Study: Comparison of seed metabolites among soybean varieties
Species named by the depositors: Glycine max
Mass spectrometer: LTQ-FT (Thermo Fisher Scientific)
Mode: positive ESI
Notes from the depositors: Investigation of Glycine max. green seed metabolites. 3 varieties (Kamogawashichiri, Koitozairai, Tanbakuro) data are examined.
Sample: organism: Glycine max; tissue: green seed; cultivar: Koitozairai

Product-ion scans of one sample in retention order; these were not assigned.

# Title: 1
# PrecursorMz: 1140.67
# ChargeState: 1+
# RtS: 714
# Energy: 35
mz = 1010.56, h = 5
mz = 1081.62, h = 100
mz = 1082.70, h = 50
mz = 1083.61, h = 24
mz = 1084.66, h = 6
mz = 1121.66, h = 28
mz = 1122.70, h = 25
mz = 1123.68, h = 8
$$$$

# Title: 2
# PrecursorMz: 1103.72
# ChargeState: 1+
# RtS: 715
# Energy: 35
mz = 339.34, h = 12
mz = 485.33, h = 13
mz = 486.38, h = 15
mz = 607.31, h = 13
mz = 608.36, h = 8
mz = 647.37, h = 25
mz = 648.35, h = 13
mz = 665.29, h = 100
mz = 666.35, h = 38
mz = 892.46, h = 14
mz = 1043.40, h = 34
mz = 1044.54, h = 26
mz = 1083.57, h = 20
mz = 1084.65, h = 10
$$$$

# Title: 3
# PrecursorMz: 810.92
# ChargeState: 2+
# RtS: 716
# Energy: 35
mz = 666.11, h = 23
mz = 679.90, h = 54
mz = 680.58, h = 53
mz = 722.76, h = 29
mz = 736.40, h = 91
mz = 737.07, h = 100
mz = 787.95, h = 15
mz = 788.60, h = 16
mz = 793.46, h = 14
mz = 1065.51, h = 14
mz = 1164.59, h = 30
mz = 1165.63, h = 15
mz = 1221.64, h = 15
mz = 1222.68, h = 12
$$$$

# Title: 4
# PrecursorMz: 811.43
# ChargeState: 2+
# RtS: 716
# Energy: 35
mz = 665.89, h = 7
mz = 666.53, h = 9
mz = 680.11, h = 59
mz = 681.08, h = 13
mz = 722.64, h = 15
mz = 736.66, h = 100
mz = 737.67, h = 22
mz = 788.10, h = 16
mz = 789.09, h = 6
mz = 793.34, h = 11
mz = 1065.49, h = 9
mz = 1164.54, h = 23
mz = 1165.61, h = 11
mz = 1221.64, h = 8
$$$$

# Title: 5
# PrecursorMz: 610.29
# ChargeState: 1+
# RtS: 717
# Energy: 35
mz = 195.10, h = 15
mz = 236.25, h = 9
mz = 365.19, h = 14
mz = 366.30, h = 7
mz = 368.22, h = 9
mz = 397.19, h = 100
mz = 398.26, h = 21
mz = 399.29, h = 4
mz = 436.22, h = 11
mz = 448.23, h = 94
mz = 449.27, h = 23
mz = 450.37, h = 4
mz = 577.35, h = 23
mz = 578.36, h = 8
$$$$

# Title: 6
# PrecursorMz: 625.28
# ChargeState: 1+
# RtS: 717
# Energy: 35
mz = 381.30, h = 10
mz = 395.32, h = 22
mz = 396.30, h = 5
mz = 411.23, h = 7
mz = 412.68, h = 9
mz = 413.29, h = 57
mz = 414.35, h = 13
mz = 448.27, h = 4
mz = 593.23, h = 12
mz = 594.30, h = 4
mz = 607.28, h = 100
mz = 608.33, h = 33
mz = 609.44, h = 5
$$$$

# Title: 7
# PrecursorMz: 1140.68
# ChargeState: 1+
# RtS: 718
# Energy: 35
mz = 1081.68, h = 100
mz = 1082.67, h = 66
mz = 1083.78, h = 19
mz = 1084.86, h = 6
mz = 1121.72, h = 36
mz = 1122.65, h = 20
mz = 1123.68, h = 10
$$$$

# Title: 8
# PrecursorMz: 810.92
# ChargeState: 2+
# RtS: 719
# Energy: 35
mz = 666.16, h = 16
mz = 680.09, h = 57
mz = 681.02, h = 10
mz = 722.39, h = 10
mz = 723.10, h = 10
mz = 736.67, h = 100
mz = 737.54, h = 18
mz = 788.13, h = 16
mz = 793.69, h = 6
mz = 994.63, h = 6
mz = 1065.57, h = 9
mz = 1164.60, h = 18
mz = 1165.55, h = 9
mz = 1221.66, h = 7
$$$$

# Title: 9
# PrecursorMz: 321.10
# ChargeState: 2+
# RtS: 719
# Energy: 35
mz = 130.02, h = 75
mz = 193.09, h = 8
mz = 247.73, h = 8
mz = 256.76, h = 100
mz = 289.71, h = 31
mz = 312.56, h = 50
mz = 313.17, h = 11
mz = 383.16, h = 86
mz = 384.23, h = 10
mz = 385.22, h = 6
mz = 423.14, h = 9
mz = 512.14, h = 50
mz = 513.14, h = 9
mz = 552.19, h = 10
$$$$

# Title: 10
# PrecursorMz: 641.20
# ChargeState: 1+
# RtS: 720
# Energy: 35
mz = 383.20, h = 100
mz = 384.21, h = 15
mz = 494.20, h = 5
mz = 512.15, h = 72
mz = 513.15, h = 12
mz = 623.23, h = 17
$$$$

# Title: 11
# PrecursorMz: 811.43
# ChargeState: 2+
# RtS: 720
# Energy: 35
mz = 666.11, h = 25
mz = 680.06, h = 88
mz = 681.07, h = 17
mz = 722.36, h = 15
mz = 723.10, h = 15
mz = 736.36, h = 100
mz = 736.99, h = 81
mz = 737.69, h = 29
mz = 787.84, h = 14
mz = 788.65, h = 20
mz = 793.63, h = 12
mz = 1065.56, h = 15
mz = 1164.60, h = 28
mz = 1165.60, h = 19
$$$$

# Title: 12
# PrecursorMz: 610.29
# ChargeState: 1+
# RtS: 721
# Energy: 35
mz = 195.15, h = 16
mz = 236.15, h = 7
mz = 365.25, h = 13
mz = 368.34, h = 10
mz = 395.27, h = 5
mz = 397.27, h = 100
mz = 398.30, h = 25
mz = 399.28, h = 5
mz = 436.18, h = 14
mz = 448.22, h = 95
mz = 449.27, h = 27
mz = 577.35, h = 24
mz = 578.42, h = 9
mz = 592.36, h = 4
$$$$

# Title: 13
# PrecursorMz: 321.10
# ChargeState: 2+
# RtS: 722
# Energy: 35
mz = 130.07, h = 75
mz = 247.60, h = 7
mz = 256.77, h = 100
mz = 257.67, h = 10
mz = 289.67, h = 23
mz = 312.51, h = 48
mz = 313.19, h = 6
mz = 383.15, h = 71
mz = 384.14, h = 11
mz = 385.11, h = 8
mz = 423.22, h = 8
mz = 512.23, h = 53
mz = 513.23, h = 13
mz = 552.21, h = 8
$$$$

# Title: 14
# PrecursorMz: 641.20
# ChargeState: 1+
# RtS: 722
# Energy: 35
mz = 383.21, h = 100
mz = 384.28, h = 13
mz = 494.19, h = 5
mz = 512.19, h = 70
mz = 513.16, h = 11
mz = 623.19, h = 14
$$$$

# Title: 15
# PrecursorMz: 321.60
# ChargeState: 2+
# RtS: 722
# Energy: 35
mz = 130.14, h = 70
mz = 256.75, h = 100
mz = 257.75, h = 11
mz = 280.79, h = 7
mz = 289.67, h = 28
mz = 312.52, h = 48
mz = 313.43, h = 14
mz = 383.18, h = 81
mz = 384.26, h = 14
mz = 385.24, h = 7
mz = 423.29, h = 8
mz = 512.19, h = 49
mz = 513.28, h = 13
mz = 552.26, h = 10
$$$$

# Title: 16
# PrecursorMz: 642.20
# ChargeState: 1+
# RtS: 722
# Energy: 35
mz = 383.17, h = 100
mz = 384.26, h = 19
mz = 385.25, h = 8
mz = 494.22, h = 4
mz = 512.15, h = 85
mz = 513.16, h = 15
mz = 514.09, h = 7
mz = 623.21, h = 16
mz = 624.24, h = 4
$$$$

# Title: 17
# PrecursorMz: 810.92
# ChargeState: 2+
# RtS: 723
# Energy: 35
mz = 665.85, h = 27
mz = 666.59, h = 18
mz = 679.87, h = 57
mz = 680.59, h = 54
mz = 722.60, h = 26
mz = 727.80, h = 16
mz = 736.39, h = 96
mz = 737.09, h = 100
mz = 787.89, h = 17
mz = 788.59, h = 15
mz = 1065.53, h = 15
mz = 1164.60, h = 30
mz = 1165.57, h = 21
mz = 1221.63, h = 16
$$$$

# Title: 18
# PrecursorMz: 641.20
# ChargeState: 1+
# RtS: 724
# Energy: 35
mz = 383.17, h = 100
mz = 384.29, h = 14
mz = 494.19, h = 4
mz = 512.22, h = 68
mz = 513.27, h = 12
mz = 623.28, h = 16
$$$$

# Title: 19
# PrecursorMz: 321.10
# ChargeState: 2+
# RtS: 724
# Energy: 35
mz = 130.13, h = 70
mz = 238.59, h = 6
mz = 256.73, h = 100
mz = 257.74, h = 9
mz = 289.76, h = 22
mz = 312.51, h = 50
mz = 313.32, h = 12
mz = 383.19, h = 76
mz = 384.11, h = 14
mz = 385.28, h = 9
mz = 423.24, h = 8
mz = 512.17, h = 56
mz = 513.29, h = 12
mz = 552.20, h = 10
$$$$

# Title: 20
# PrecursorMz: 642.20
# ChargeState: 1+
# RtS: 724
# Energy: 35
mz = 383.20, h = 100
mz = 384.20, h = 18
mz = 385.25, h = 11
mz = 494.23, h = 5
mz = 512.17, h = 86
mz = 513.20, h = 17
mz = 514.35, h = 5
mz = 623.24, h = 14
mz = 624.31, h = 5
$$$$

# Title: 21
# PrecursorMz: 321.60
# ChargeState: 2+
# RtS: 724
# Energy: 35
mz = 130.04, h = 81
mz = 256.80, h = 100
mz = 257.72, h = 6
mz = 289.77, h = 20
mz = 312.41, h = 39
mz = 313.35, h = 10
mz = 383.17, h = 79
mz = 384.27, h = 10
mz = 385.17, h = 8
mz = 423.31, h = 7
mz = 512.17, h = 49
mz = 513.20, h = 10
mz = 514.19, h = 7
mz = 552.24, h = 9
$$$$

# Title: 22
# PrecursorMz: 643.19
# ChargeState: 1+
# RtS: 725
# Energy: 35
mz = 383.18, h = 100
mz = 384.19, h = 50
mz = 385.17, h = 37
mz = 386.15, h = 5
mz = 512.18, h = 92
mz = 513.22, h = 63
mz = 514.17, h = 30
mz = 623.25, h = 13
mz = 624.25, h = 14
mz = 625.24, h = 8
$$$$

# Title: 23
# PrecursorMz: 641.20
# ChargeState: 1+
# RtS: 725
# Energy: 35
mz = 383.17, h = 100
mz = 384.24, h = 14
mz = 494.20, h = 6
mz = 512.20, h = 66
mz = 513.20, h = 11
mz = 623.22, h = 13
$$$$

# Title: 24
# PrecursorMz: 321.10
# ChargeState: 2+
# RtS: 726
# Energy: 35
mz = 130.04, h = 100
mz = 247.72, h = 17
mz = 256.73, h = 96
mz = 257.75, h = 10
mz = 289.78, h = 29
mz = 312.57, h = 67
mz = 313.42, h = 9
mz = 383.19, h = 100
mz = 384.19, h = 14
mz = 385.25, h = 10
mz = 423.17, h = 12
mz = 512.16, h = 71
mz = 513.22, h = 15
mz = 552.26, h = 12
$$$$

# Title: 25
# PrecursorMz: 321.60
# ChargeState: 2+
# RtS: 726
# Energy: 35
mz = 130.05, h = 78
mz = 256.75, h = 100
mz = 257.81, h = 9
mz = 280.81, h = 7
mz = 289.68, h = 29
mz = 312.47, h = 46
mz = 313.27, h = 17
mz = 383.17, h = 75
mz = 384.16, h = 12
mz = 385.26, h = 12
mz = 423.17, h = 9
mz = 512.19, h = 59
mz = 513.23, h = 14
mz = 552.18, h = 10
$$$$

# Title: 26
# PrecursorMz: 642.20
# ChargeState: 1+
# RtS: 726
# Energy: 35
mz = 383.15, h = 100
mz = 384.19, h = 16
mz = 385.21, h = 10
mz = 494.31, h = 5
mz = 512.19, h = 82
mz = 513.16, h = 14
mz = 514.22, h = 6
mz = 623.22, h = 16
mz = 624.21, h = 5
$$$$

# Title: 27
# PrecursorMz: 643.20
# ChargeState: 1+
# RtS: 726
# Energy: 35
mz = 383.22, h = 100
mz = 384.23, h = 40
mz = 385.20, h = 28
mz = 512.23, h = 97
mz = 513.22, h = 48
mz = 514.19, h = 23
mz = 623.24, h = 14
mz = 624.32, h = 13
mz = 625.25, h = 6
$$$$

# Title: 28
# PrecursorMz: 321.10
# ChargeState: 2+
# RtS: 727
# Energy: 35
mz = 130.04, h = 73
mz = 238.81, h = 8
mz = 256.73, h = 100
mz = 257.77, h = 12
mz = 289.74, h = 25
mz = 312.56, h = 52
mz = 313.19, h = 8
mz = 383.13, h = 83
mz = 384.21, h = 12
mz = 385.22, h = 8
mz = 423.23, h = 10
mz = 512.20, h = 54
mz = 513.14, h = 11
mz = 552.20, h = 9
$$$$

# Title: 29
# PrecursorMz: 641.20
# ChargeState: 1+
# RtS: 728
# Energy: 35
mz = 383.18, h = 100
mz = 384.15, h = 14
mz = 494.31, h = 4
mz = 512.17, h = 70
mz = 513.27, h = 12
mz = 623.20, h = 16
$$$$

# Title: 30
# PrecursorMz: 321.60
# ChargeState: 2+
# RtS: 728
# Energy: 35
mz = 130.01, h = 87
mz = 256.73, h = 100
mz = 257.71, h = 10
mz = 280.80, h = 8
mz = 289.80, h = 18
mz = 312.54, h = 53
mz = 313.34, h = 15
mz = 383.16, h = 85
mz = 384.16, h = 14
mz = 385.19, h = 8
mz = 423.17, h = 9
mz = 512.20, h = 56
mz = 513.17, h = 14
mz = 552.20, h = 13
$$$$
